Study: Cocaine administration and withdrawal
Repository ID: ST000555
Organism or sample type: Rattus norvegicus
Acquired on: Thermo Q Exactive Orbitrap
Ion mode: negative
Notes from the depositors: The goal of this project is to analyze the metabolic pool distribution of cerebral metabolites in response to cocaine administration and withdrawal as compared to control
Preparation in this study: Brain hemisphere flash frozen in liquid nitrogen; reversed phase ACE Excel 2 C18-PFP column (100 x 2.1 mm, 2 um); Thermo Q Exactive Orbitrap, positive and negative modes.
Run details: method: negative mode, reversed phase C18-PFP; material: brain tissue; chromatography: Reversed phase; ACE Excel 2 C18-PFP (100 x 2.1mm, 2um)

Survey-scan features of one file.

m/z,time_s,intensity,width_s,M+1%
410.4,338,8.8e3,9,-
737.7,338,8.8e3,4,-
373.0,338,8.8e3,5,-
695.5,338,7.6e3,2,-
860.7,338,7.1e3,3,-
711.7,338,6.9e3,5,-
662.9,339,3.5e4,9,-
257.3,339,1.9e4,2,-
906.1,339,1.8e4,4,-
289.2,339,1.5e4,2,-
455.4,339,1.3e4,2,-
548.4,339,9.0e3,5,-
422.4,339,6.9e3,3,-
549.6,339,6.7e3,7,-
418.4,339,6.3e3,2,-
229.2,339,6.1e3,4,-
867.6,339,2.3e4,8,-
891.4,339,1.2e4,3,-
863.8,339,9.5e3,2,-
844.0,339,8.9e3,5,-
930.1,339,8.8e3,3,-
394.0,339,8.0e3,5,-
828.4,339,7.3e3,5,-
642.3,339,6.8e3,3,-
720.7,339,5.9e3,5,-
657.5,340,1.9e4,5,-
877.6,340,1.4e4,4,-
850.4,340,1.1e4,1,-
827.9,340,1.0e4,2,-
348.5,340,6.8e3,5,-
667.2,340,6.7e3,5,-
614.4,340,6.7e3,4,-
138.0,340,6.1e3,5,-
674.6,340,3.8e4,14,-
554.1,340,3.5e4,2,-
555.4,340,2.2e4,5,32
379.4,340,2.1e4,4,-
771.1,340,1.7e4,2,-
605.4,340,1.2e4,4,-
441.4,340,1.1e4,3,-
593.3,340,1.0e4,2,-
532.4,340,9.3e3,3,-
209.1,340,7.3e3,2,-
738.6,340,6.3e3,3,48
927.8,340,6.0e3,3,-
859.4,340,5.9e3,4,-
775.6,340,5.9e3,4,-
802.3,341,1.8e4,4,-
803.7,341,1.4e4,3,-
840.7,341,1.3e4,3,-
411.3,341,1.3e4,4,-
745.6,341,1.1e4,3,-
553.5,341,9.3e3,4,-
465.6,341,6.9e3,3,-
637.1,341,1.9e4,5,49
925.2,341,1.1e4,3,-
919.7,341,1.0e4,3,-
580.3,341,9.3e3,3,-
323.3,341,8.6e3,4,-
956.2,341,7.9e3,5,-
815.9,341,6.2e3,7,-
531.5,341,3.4e4,4,29
693.2,341,1.6e4,5,-
734.6,341,1.5e4,7,54
251.3,341,1.5e4,3,-
607.6,341,1.3e4,4,-
932.4,341,1.2e4,6,-
356.6,341,1.1e4,8,-
534.7,341,8.1e3,4,-
586.5,341,7.2e3,3,-
703.9,341,6.8e3,4,-
854.4,342,3.7e4,4,-
336.4,342,2.8e4,3,29
758.8,342,1.5e4,3,-
399.2,342,1.3e4,5,-
326.5,342,1.0e4,7,-
374.5,342,1.0e4,2,-
523.3,342,9.6e3,8,-
845.4,342,9.1e3,8,-
677.4,342,7.6e3,3,-
370.3,342,7.2e3,6,-
245.2,342,6.4e3,3,-
953.8,342,1.1e4,2,-
764.6,343,1.3e4,3,-
626.6,343,1.2e4,6,-
890.4,343,1.1e4,5,-
687.8,343,1.1e4,9,-
400.6,343,1.0e4,3,-
916.5,343,1.0e4,2,-
965.0,343,9.2e3,3,-
861.1,343,7.2e3,2,-
420.6,343,6.3e3,7,-
413.3,343,5.9e3,3,-
250.3,343,5.9e3,3,-
561.6,343,2.8e4,3,-
280.6,343,1.5e4,3,-
957.3,343,1.4e4,3,-
932.0,343,9.2e3,3,-
335.4,343,8.8e3,6,-
306.3,343,7.6e3,3,-
575.9,343,7.3e3,2,-
680.5,343,6.7e3,1,-
340.5,343,6.4e3,3,-
372.0,343,6.2e3,4,-
881.2,343,5.7e3,4,-
447.5,344,3.2e4,30,-
675.4,344,3.1e4,16,-
539.6,344,2.1e4,9,-
695.7,344,1.8e4,5,-
293.3,344,1.0e4,13,-
507.5,344,9.4e3,4,-
788.5,344,9.2e3,5,-
956.6,344,6.7e3,2,-
910.1,344,5.6e3,6,-
695.3,344,3.6e4,3,69
917.9,344,2.0e4,8,37
609.3,344,2.0e4,2,-
404.4,344,1.9e4,7,-
901.4,344,1.2e4,4,-
703.5,344,8.9e3,3,-
487.4,344,6.6e3,4,-
887.6,344,6.4e3,4,-
729.5,344,6.2e3,6,-
705.0,344,1.3e4,2,-
437.5,344,9.2e3,11,-
664.7,344,8.5e3,9,-
712.8,344,7.9e3,2,-
496.4,345,2.9e4,2,25
830.8,345,1.6e4,3,-
602.4,345,1.5e4,3,-
733.5,345,1.1e4,4,-
964.1,345,1.0e4,3,-
694.8,345,9.5e3,6,-
183.2,345,8.9e3,7,-
866.8,345,6.7e3,3,-
584.8,345,6.6e3,2,-
671.5,345,6.2e3,3,-
466.6,345,6.0e3,5,-
740.8,345,6.0e3,8,-
457.3,345,5.6e3,4,-
421.3,345,1.6e4,3,-
374.6,345,1.5e4,4,-
606.7,345,1.5e4,3,-
636.8,345,1.4e4,4,-
596.4,345,1.1e4,2,-
711.2,345,1.0e4,3,-
354.4,345,9.8e3,6,-
383.3,345,9.3e3,4,-
888.3,345,9.0e3,7,-
477.4,345,7.7e3,2,-
657.9,346,2.0e4,4,-
859.7,346,1.9e4,6,-
433.4,346,1.8e4,13,-
829.7,346,1.3e4,4,-
410.4,346,1.2e4,3,-
502.5,346,1.2e4,3,-
770.8,346,1.1e4,5,-
691.6,346,9.6e3,3,-
493.4,346,9.4e3,13,-
880.6,346,9.4e3,3,-
684.9,346,8.1e3,5,-
840.2,346,7.6e3,2,-
650.7,346,7.4e3,6,-
566.9,346,5.8e3,4,-
554.4,346,5.7e3,3,-
375.1,346,3.8e4,2,30
418.6,346,3.2e4,2,43
917.6,346,2.7e4,4,-
877.8,346,2.4e4,8,-
417.4,346,2.3e4,4,-
407.7,346,1.7e4,2,-
535.6,346,1.5e4,6,-
239.3,346,1.4e4,2,-
492.4,346,9.4e3,2,-
879.4,346,8.7e3,8,-
685.8,346,8.7e3,2,-
682.7,346,7.5e3,3,-
621.2,346,7.2e3,12,-
313.2,346,7.1e3,3,-
556.2,346,6.8e3,2,-
608.8,347,2.5e4,8,46
676.5,347,2.2e4,4,-
406.5,347,2.1e4,3,-
647.6,347,1.9e4,6,-
501.4,347,1.8e4,5,-
323.4,347,1.3e4,3,-
448.5,347,1.1e4,21,-
906.8,347,1.1e4,6,-
373.4,347,1.1e4,10,-
679.7,347,9.6e3,4,-
474.5,347,9.1e3,2,-
540.7,347,8.9e3,5,-
710.5,347,8.7e3,3,-
798.3,347,7.7e3,9,-
945.1,347,7.4e3,2,-
307.2,347,6.2e3,3,-
730.6,347,5.8e3,5,-
933.3,347,5.6e3,4,-
564.6,347,2.4e4,10,-
314.3,347,1.6e4,4,-
